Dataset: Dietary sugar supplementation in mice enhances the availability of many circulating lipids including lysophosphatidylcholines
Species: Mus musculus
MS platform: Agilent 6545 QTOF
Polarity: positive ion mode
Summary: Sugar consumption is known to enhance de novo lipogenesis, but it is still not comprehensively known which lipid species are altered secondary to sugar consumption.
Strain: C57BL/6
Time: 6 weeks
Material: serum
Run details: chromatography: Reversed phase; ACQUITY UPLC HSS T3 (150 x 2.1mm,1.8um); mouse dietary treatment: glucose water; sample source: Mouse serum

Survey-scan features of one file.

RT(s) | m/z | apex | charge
792 | 572.4 | 5.1e2 | -
793 | 376.3 | 9.2e2 | -
793 | 382.4 | 5.6e2 | -
794 | 361.3 | 1.2e3 | -
794 | 198.2 | 7.2e2 | -
794 | 620.6 | 6.7e2 | -
794 | 212.2 | 8.8e2 | -
795 | 341.4 | 3.7e2 | -
797 | 811.1 | 5.1e2 | -
797 | 545.8 | 5.0e2 | -
797 | 647.4 | 4.3e2 | -
798 | 792.8 | 3.1e2 | -
798 | 625.4 | 1.3e3 | 1
798 | 669.4 | 9.0e2 | 1
798 | 546.1 | 5.0e2 | -
798 | 420.3 | 3.7e2 | -
798 | 663.4 | 3.4e2 | -
798 | 546.4 | 3.0e2 | -
798 | 726.5 | 9.5e2 | 1
798 | 484.4 | 3.8e2 | -
799 | 683.5 | 3.9e2 | -
800 | 660.8 | 4.6e2 | -
802 | 660.6 | 3.9e2 | -
803 | 752.6 | 4.2e2 | -
804 | 286.9 | 4.4e2 | -
805 | 457.3 | 3.2e2 | -
806 | 434.8 | 3.3e2 | -
806 | 528.4 | 4.1e2 | -
807 | 682.8 | 4.2e2 | -
807 | 792.8 | 3.0e2 | -
808 | 660.8 | 5.6e2 | -
808 | 892.5 | 4.1e2 | -
809 | 838.6 | 1.9e3 | 1
809 | 839.1 | 1.9e3 | 1
814 | 804.5 | 4.4e2 | -
814 | 441.3 | 1.8e3 | 1
814 | 565.4 | 5.3e2 | -
815 | 419.3 | 1.9e3 | 1
815 | 506.4 | 1.9e3 | 1
815 | 520.4 | 6.5e2 | -
815 | 565.1 | 4.1e2 | -
816 | 708.6 | 3.1e2 | -
818 | 892.5 | 3.5e2 | -
818 | 456.8 | 3.5e2 | -
818 | 848.5 | 4.2e2 | -
819 | 751.6 | 6.5e2 | -
820 | 584.8 | 4.0e2 | -
822 | 719.9 | 5.1e2 | -
822 | 720.4 | 3.3e2 | -
822 | 584.5 | 5.4e2 | -
822 | 484.4 | 3.4e2 | -
823 | 1372.8 | 1.2e3 | 1
823 | 867.7 | 1.4e3 | 1
823 | 868.2 | 1.2e3 | -
823 | 1394.8 | 1.1e3 | 1
823 | 510.5 | 4.0e2 | -
824 | 708.6 | 5.1e2 | -
824 | 352.9 | 3.9e2 | -
824 | 507.4 | 3.3e2 | -
825 | 579.5 | 1.1e3 | 1
825 | 423.3 | 4.8e2 | -
828 | 682.8 | 3.8e2 | -
828 | 892.5 | 3.3e2 | -
829 | 507.4 | 3.1e2 | -
830 | 616.5 | 4.8e2 | -
830 | 599.4 | 3.8e2 | -
830 | 716.4 | 3.1e2 | -
831 | 482.5 | 3.9e2 | -
832 | 445.4 | 4.5e2 | -
832 | 352.4 | 7.2e2 | -
833 | 224.9 | 4.7e2 | -
833 | 339.3 | 3.6e2 | -
836 | 604.1 | 4.4e2 | -
836 | 603.8 | 3.1e2 | -
837 | 896.7 | 8.3e2 | 1
837 | 283.3 | 8.2e2 | -
837 | 897.2 | 8.0e2 | -
837 | 286.9 | 4.7e2 | -
839 | 484.4 | 3.7e2 | -
841 | 227.0 | 4.2e2 | -
842 | 660.5 | 4.1e2 | -
842 | 708.5 | 3.5e2 | -
842 | 236.9 | 3.3e2 | -
844 | 264.9 | 1.1e3 | -
846 | 456.8 | 3.4e2 | -
846 | 366.4 | 4.0e2 | -
847 | 675.5 | 3.8e2 | -
848 | 926.2 | 5.3e2 | -
849 | 925.7 | 5.4e2 | 1
849 | 623.5 | 3.2e2 | -
850 | 236.9 | 3.2e2 | -
850 | 704.5 | 3.1e2 | -
851 | 871.6 | 3.6e2 | -
851 | 219.2 | 1.7e3 | 1
852 | 806.5 | 1.9e3 | 1
852 | 842.6 | 7.5e2 | 1
853 | 825.5 | 5.2e2 | -
856 | 878.6 | 3.5e2 | -
857 | 954.7 | 4.2e2 | -
858 | 283.3 | 8.3e2 | -
859 | 955.2 | 3.6e2 | -
859 | 805.6 | 3.6e2 | -
859 | 779.5 | 3.2e2 | -
861 | 778.5 | 5.1e2 | -
864 | 670.5 | 4.2e2 | -
864 | 623.5 | 4.1e2 | -
864 | 900.6 | 4.9e2 | -
865 | 905.5 | 5.6e2 | -
865 | 572.9 | 3.6e2 | -
865 | 740.5 | 5.4e2 | -
865 | 284.3 | 4.5e2 | -
865 | 775.6 | 3.7e2 | -
865 | 806.6 | 3.0e2 | -
867 | 723.5 | 4.9e2 | -
867 | 848.5 | 3.8e2 | -
868 | 528.4 | 3.7e2 | -
870 | 425.3 | 3.5e2 | -
871 | 780.6 | 3.9e2 | -
872 | 752.6 | 6.0e2 | -
872 | 660.8 | 3.4e2 | -
874 | 751.6 | 1.1e3 | -
874 | 826.5 | 4.6e2 | -
874 | 660.5 | 3.5e2 | -
878 | 854.6 | 1.3e3 | -
878 | 805.6 | 1.2e3 | -
879 | 824.6 | 4.1e2 | -
879 | 776.2 | 3.3e2 | -
880 | 855.6 | 7.4e2 | -
880 | 777.2 | 3.1e2 | -
881 | 638.8 | 3.5e2 | -
881 | 554.4 | 5.0e2 | -
883 | 528.4 | 4.4e2 | -
884 | 621.5 | 6.2e2 | -
884 | 704.5 | 3.3e2 | -
884 | 541.4 | 2.0e3 | 1
884 | 519.4 | 1.9e3 | 1
884 | 620.5 | 8.8e2 | -
884 | 501.4 | 7.4e2 | 1
884 | 716.4 | 3.9e2 | -
885 | 191.1 | 5.8e2 | -
885 | 878.6 | 5.5e2 | -
885 | 563.4 | 4.4e2 | -
885 | 754.5 | 3.6e2 | -
886 | 859.5 | 1.9e3 | 1
887 | 1101.4 | 6.3e2 | -
887 | 1123.4 | 3.5e2 | -
887 | 903.5 | 1.2e3 | 1
887 | 1079.5 | 5.4e2 | 1
887 | 1057.5 | 4.4e2 | -
887 | 660.6 | 3.4e2 | -
887 | 971.5 | 3.1e2 | -
888 | 362.3 | 1.1e3 | -
888 | 621.6 | 9.1e2 | 1
888 | 551.3 | 6.3e2 | -
888 | 805.6 | 4.6e2 | -
888 | 702.7 | 3.8e2 | -
889 | 638.4 | 1.7e3 | 1
890 | 652.5 | 1.2e3 | 1
890 | 568.4 | 1.2e3 | -
890 | 701.7 | 6.5e2 | -
891 | 727.7 | 3.3e2 | -
892 | 388.4 | 1.2e3 | -
893 | 832.6 | 4.6e2 | -
894 | 858.5 | 4.0e2 | -
894 | 805.5 | 3.3e2 | -
895 | 284.3 | 4.1e2 | -
895 | 286.9 | 3.5e2 | -
896 | 852.6 | 1.1e3 | 1
896 | 575.5 | 1.1e3 | 1
897 | 469.4 | 1.5e3 | 1
897 | 857.5 | 8.6e2 | -
897 | 805.5 | 6.6e2 | -
897 | 731.5 | 5.0e2 | -
897 | 907.5 | 1.5e3 | 1
897 | 536.5 | 1.4e3 | 1
897 | 902.6 | 1.3e3 | 1
897 | 835.5 | 5.3e2 | -
897 | 435.4 | 4.8e2 | -
897 | 690.6 | 4.4e2 | -
897 | 445.4 | 3.9e2 | -
897 | 802.5 | 3.3e2 | -
898 | 780.6 | 2.1e3 | -
898 | 625.5 | 1.2e3 | 1
898 | 929.5 | 5.9e2 | -
898 | 879.5 | 3.7e2 | -
898 | 444.4 | 3.3e2 | -
898 | 804.6 | 1.5e3 | 1
898 | 831.6 | 1.3e3 | -
898 | 730.5 | 1.1e3 | -
898 | 653.4 | 8.1e2 | 1
898 | 885.6 | 7.5e2 | 1
898 | 697.5 | 1.8e3 | 1
898 | 754.6 | 9.6e2 | 1
899 | 781.6 | 1.1e3 | 1
899 | 689.6 | 9.5e2 | -
899 | 711.5 | 8.5e2 | 1
899 | 675.4 | 6.6e2 | -
899 | 780.6 | 5.2e2 | -
900 | 691.4 | 4.8e2 | -
902 | 283.3 | 8.4e2 | -
